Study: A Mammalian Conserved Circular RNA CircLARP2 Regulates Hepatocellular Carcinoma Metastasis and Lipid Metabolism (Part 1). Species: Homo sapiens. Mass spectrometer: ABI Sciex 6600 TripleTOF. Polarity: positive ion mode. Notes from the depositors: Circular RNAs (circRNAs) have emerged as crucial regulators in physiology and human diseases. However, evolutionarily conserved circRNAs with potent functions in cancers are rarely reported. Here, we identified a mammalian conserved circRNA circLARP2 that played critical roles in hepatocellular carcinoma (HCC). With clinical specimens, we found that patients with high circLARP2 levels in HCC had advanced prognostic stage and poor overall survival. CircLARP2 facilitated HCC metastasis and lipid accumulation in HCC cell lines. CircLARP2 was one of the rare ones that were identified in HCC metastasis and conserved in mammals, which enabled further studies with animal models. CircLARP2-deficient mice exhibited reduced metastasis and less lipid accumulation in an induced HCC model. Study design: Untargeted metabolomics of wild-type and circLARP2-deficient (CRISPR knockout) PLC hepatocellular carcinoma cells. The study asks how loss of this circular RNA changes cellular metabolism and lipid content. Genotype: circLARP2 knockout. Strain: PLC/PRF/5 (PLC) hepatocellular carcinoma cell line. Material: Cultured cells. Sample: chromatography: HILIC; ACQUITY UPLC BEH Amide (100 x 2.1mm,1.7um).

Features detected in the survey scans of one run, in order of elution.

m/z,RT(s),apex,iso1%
322.055,253,8.3e3,-
445.029,253,6.9e3,20
655.088,253,5.9e3,-
471.029,253,3.9e3,-
192.087,253,3.7e3,-
603.132,253,2.5e3,-
619.106,254,1.6e4,28
133.103,254,1.4e4,-
450.058,254,1.0e4,-
437.045,254,7.3e3,-
361.089,254,6.1e3,-
564.120,254,5.9e3,-
219.026,254,5.6e3,-
539.030,254,4.8e3,-
192.040,254,4.0e3,-
429.100,254,3.0e3,-
452.056,254,2.1e3,-
715.160,255,1.7e4,28
505.048,255,1.1e4,-
530.137,255,9.7e3,-
433.027,255,9.4e3,-
1053.257,255,8.8e3,-
749.145,255,7.6e3,-
918.198,255,6.9e3,-
751.143,255,3.7e3,-
507.048,255,3.5e3,-
435.024,255,3.1e3,-
467.011,255,2.8e3,-
644.088,255,1.6e4,22
911.115,255,1.5e4,-
813.135,255,1.4e4,-
913.115,255,8.6e3,-
450.993,255,7.8e3,-
815.135,255,6.7e3,-
945.097,255,5.9e3,-
452.992,255,5.5e3,-
847.120,255,5.2e3,-
336.000,255,4.9e3,-
678.074,255,4.7e3,-
263.979,255,3.2e3,-
620.275,255,2.1e3,-
514.972,255,2.1e3,-
744.062,256,9.7e3,-
433.974,256,7.2e3,-
874.026,256,5.8e3,34
112.895,256,5.7e3,-
379.923,256,5.7e3,-
776.047,256,5.5e3,-
459.064,256,5.0e3,-
196.072,256,4.9e3,-
844.038,256,4.3e3,-
479.036,256,3.7e3,-
798.978,256,3.2e3,-
746.919,256,3.1e3,-
381.060,256,2.5e3,-
701.005,256,2.5e3,-
114.892,256,2.5e3,-
778.044,256,2.4e3,-
207.372,256,2.4e3,-
166.950,257,1.3e4,-
802.951,257,7.2e3,40
704.975,257,7.1e3,35
772.966,257,6.9e3,23
866.943,257,6.0e3,-
387.992,257,5.6e3,-
727.905,257,5.6e3,-
361.954,257,5.1e3,-
629.928,257,4.6e3,-
548.032,257,4.5e3,43
868.943,257,4.4e3,-
674.986,257,3.9e3,-
443.902,257,3.8e3,-
729.901,257,3.8e3,-
607.001,257,3.4e3,-
212.007,257,3.4e3,-
966.917,257,2.8e3,-
463.977,257,2.3e3,-
339.973,258,1.0e4,14
603.916,258,9.1e3,-
476.964,258,5.0e3,23
673.850,258,4.7e3,-
675.847,258,4.4e3,-
575.872,258,3.5e3,-
964.922,258,3.1e3,-
378.981,258,3.1e3,-
505.936,258,2.6e3,-
541.875,258,2.6e3,-
212.869,258,2.4e3,-
308.846,258,7.3e3,-
633.906,258,7.1e3,33
178.874,258,6.7e3,-
256.982,258,3.1e3,-
731.880,259,1.0e4,29
362.901,259,1.0e4,11
797.870,259,8.8e3,-
372.828,259,8.7e3,-
656.829,259,8.0e3,-
558.854,259,6.8e3,22
310.844,259,5.4e3,-
612.844,259,4.2e3,25
210.871,259,3.3e3,-
460.881,259,3.1e3,-
770.886,259,2.8e3,33
139.939,259,2.7e3,-
292.878,259,2.4e3,-
194.906,259,2.2e3,-
316.917,260,8.7e3,13
290.881,260,7.8e3,-
264.927,260,7.0e3,-
218.942,260,6.6e3,-
658.828,260,5.8e3,31
140.935,260,4.6e3,-
584.809,260,4.2e3,-
1091.798,260,4.0e3,23
535.926,260,3.5e3,-
670.749,260,3.1e3,-
672.911,260,2.8e3,-
514.834,260,2.4e3,-
896.851,260,2.1e3,-
234.194,260,7.9e3,-
568.780,260,7.9e3,-
470.801,260,6.9e3,13
512.869,260,5.3e3,-
414.897,260,4.4e3,-
624.872,260,4.1e3,-
1156.638,260,3.7e3,-
612.807,260,3.6e3,38
800.720,260,3.3e3,-
798.724,260,2.9e3,-
514.826,260,2.8e3,-
514.871,260,2.5e3,-
406.820,260,2.4e3,-
708.821,260,2.1e3,-
826.773,261,1.4e4,-
434.864,261,1.4e4,10
1116.707,261,1.3e4,-
1118.702,261,1.0e4,33
924.746,261,9.8e3,22
602.777,261,9.7e3,-
666.755,261,9.4e3,18
604.780,261,8.2e3,-
1022.726,261,7.6e3,49
308.850,261,7.2e3,-
733.876,261,7.1e3,34
862.709,261,6.6e3,-
506.798,261,5.2e3,-
136.521,261,4.7e3,-
864.710,261,4.6e3,-
486.837,261,4.6e3,-
1058.660,261,4.4e3,49
730.795,261,4.1e3,-
1158.637,261,4.1e3,-
527.203,261,3.5e3,-
374.823,261,3.4e3,-
894.848,261,3.2e3,-
236.183,261,3.2e3,-
996.676,261,2.7e3,-
564.808,261,2.5e3,-
657.835,261,2.4e3,-
768.733,261,2.3e3,-
728.793,262,1.1e4,-
764.731,262,8.4e3,32
610.849,262,6.8e3,30
960.682,262,5.6e3,32
331.865,262,5.0e3,-
570.774,262,3.5e3,-
828.767,262,2.3e3,-
374.828,262,3.4e3,-
897.850,262,2.8e3,-
795.872,263,1.7e4,-
503.939,263,1.7e4,9
670.996,263,1.7e4,-
893.847,263,1.3e4,-
895.846,263,8.9e3,-
602.917,263,8.1e3,-
991.828,263,7.1e3,33
192.906,263,6.3e3,-
866.946,263,6.2e3,-
1089.799,263,4.2e3,-
799.867,263,3.8e3,23
207.374,263,3.4e3,-
1031.756,263,3.2e3,-
798.874,263,3.1e3,-
995.819,263,3.1e3,-
1033.760,263,2.7e3,-
449.968,263,2.5e3,-
837.808,263,2.4e3,-
672.990,264,1.9e4,-
407.960,264,8.0e3,-
178.871,264,7.4e3,-
772.960,264,6.6e3,-
737.828,264,4.7e3,-
392.903,264,4.6e3,-
443.899,264,4.2e3,-
835.808,264,4.2e3,-
674.986,264,4.0e3,-
379.920,264,4.0e3,-
309.985,264,3.7e3,-
739.828,264,3.4e3,-
639.850,264,3.2e3,-
